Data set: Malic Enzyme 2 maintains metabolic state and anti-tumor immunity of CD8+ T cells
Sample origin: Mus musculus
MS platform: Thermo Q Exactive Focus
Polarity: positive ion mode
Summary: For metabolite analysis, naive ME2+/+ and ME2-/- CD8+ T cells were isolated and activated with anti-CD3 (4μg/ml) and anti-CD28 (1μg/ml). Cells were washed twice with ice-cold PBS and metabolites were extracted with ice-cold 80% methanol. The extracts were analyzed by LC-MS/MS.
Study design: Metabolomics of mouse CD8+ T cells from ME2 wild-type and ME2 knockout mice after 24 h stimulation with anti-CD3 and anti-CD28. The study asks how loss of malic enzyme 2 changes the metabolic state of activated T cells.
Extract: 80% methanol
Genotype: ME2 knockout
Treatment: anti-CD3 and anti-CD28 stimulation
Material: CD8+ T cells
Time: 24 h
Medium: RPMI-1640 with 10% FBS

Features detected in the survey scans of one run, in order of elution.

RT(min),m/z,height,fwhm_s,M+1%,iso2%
2.92,527.402,2.6e5,5,-,-
2.92,820.599,2.2e5,4,-,-
2.92,93.396,1.9e5,5,-,-
2.92,398.114,1.9e5,4,-,-
2.92,120.102,1.2e5,9,-,-
2.93,458.311,5.3e5,5,-,-
2.93,189.069,5.3e5,5,-,-
2.93,549.416,4.0e5,5,-,-
2.93,429.300,3.1e5,5,-,-
2.93,458.322,2.6e5,5,-,-
2.93,832.563,1.9e5,5,-,-
2.93,392.313,1.2e5,11,-,-
2.95,451.314,2.0e6,5,58,-
2.95,149.023,1.9e6,5,-,-
2.95,517.331,1.2e6,4,-,-
2.95,172.133,7.1e5,11,-,-
2.95,216.196,6.0e5,8,-,-
2.95,187.144,3.8e5,6,-,-
2.95,898.608,3.7e5,6,-,-
2.95,526.421,3.0e5,4,-,-
2.96,502.336,5.8e5,3,-,-
2.96,482.293,5.6e5,3,-,-
2.96,593.442,5.4e5,5,-,-
2.96,480.335,5.0e5,4,-,-
2.96,453.369,3.1e5,4,-,-
2.96,94.065,2.2e5,31,-,-
2.96,346.222,1.6e5,4,-,-
2.98,495.340,2.1e6,5,81,-
2.98,257.222,1.7e6,4,-,-
2.98,928.620,1.3e6,5,45,-
2.98,774.543,5.7e5,5,-,-
2.99,748.528,2.3e6,6,40,-
2.99,724.528,2.1e6,5,46,-
2.99,374.363,1.4e6,4,-,-
2.99,517.353,1.2e6,4,57,-
2.99,331.109,1.1e6,4,-,-
2.99,750.543,8.5e5,6,-,-
2.99,751.547,7.1e5,5,-,-
2.99,776.559,6.4e5,8,-,-
2.99,675.440,6.2e5,4,-,-
2.99,354.337,4.7e5,5,-,-
3.01,81.395,2.3e6,5,-,-
3.01,718.539,2.1e6,5,62,-
3.01,300.290,2.1e6,4,-,-
3.01,790.538,2.1e6,5,40,-
3.01,820.622,2.0e6,5,57,-
3.01,735.574,1.9e6,5,-,-
3.01,822.601,1.9e6,5,49,25
3.01,92.733,1.9e6,5,-,-
3.01,880.584,1.7e6,5,48,-
3.01,728.522,1.7e6,5,51,-
3.01,84.509,1.6e6,4,-,-
3.01,90.178,1.5e6,5,-,-
3.01,87.175,1.5e6,5,-,-
3.01,718.574,1.5e6,5,47,-
3.01,86.728,1.4e6,5,-,-
3.01,89.730,1.4e6,5,-,-
3.01,95.400,1.3e6,5,-,-
3.01,92.509,1.3e6,5,-,-
3.01,256.263,1.3e6,5,-,-
3.01,266.173,1.3e6,5,-,-
3.01,697.453,1.1e6,5,-,-
3.01,741.480,1.1e6,5,-,-
3.01,719.466,1.1e6,4,-,-
3.01,910.633,1.1e6,5,45,-
3.01,750.564,1.0e6,5,-,-
3.01,87.288,9.7e5,4,-,-
3.01,798.565,9.3e5,5,39,-
3.01,92.845,9.0e5,5,-,-
3.01,800.580,8.7e5,5,-,-
3.01,692.523,8.3e5,5,-,-
3.01,90.066,8.2e5,5,-,-
3.01,653.427,8.2e5,4,-,-
3.01,788.521,8.0e5,5,-,-
3.01,84.621,7.7e5,5,-,-
3.01,83.838,7.3e5,5,-,-
3.01,95.512,7.2e5,5,-,-
3.01,92.621,7.0e5,5,-,-
3.01,92.957,6.3e5,4,-,-
3.01,84.062,6.3e5,4,-,-
3.01,716.522,6.2e5,5,-,-
3.01,88.290,6.2e5,5,-,-
3.01,764.559,6.1e5,5,-,-
3.01,824.580,5.8e5,4,-,-
3.01,85.399,5.8e5,5,-,-
3.01,81.171,5.5e5,4,-,-
3.01,245.194,5.2e5,6,-,-
3.01,90.290,4.9e5,5,-,-
3.01,92.732,4.4e5,4,-,-
3.01,92.285,4.3e5,4,-,-
3.01,762.506,4.3e5,5,-,-
3.01,846.601,4.2e5,5,-,-
3.01,599.504,4.2e5,5,-,-
3.01,776.579,3.7e5,5,-,-
3.01,85.395,3.4e5,4,-,-
3.01,786.510,3.2e5,4,-,-
3.01,817.557,3.2e5,5,-,-
3.02,428.373,2.2e6,5,-,-
3.02,664.528,2.2e6,5,45,-
3.02,282.279,2.0e6,5,26,-
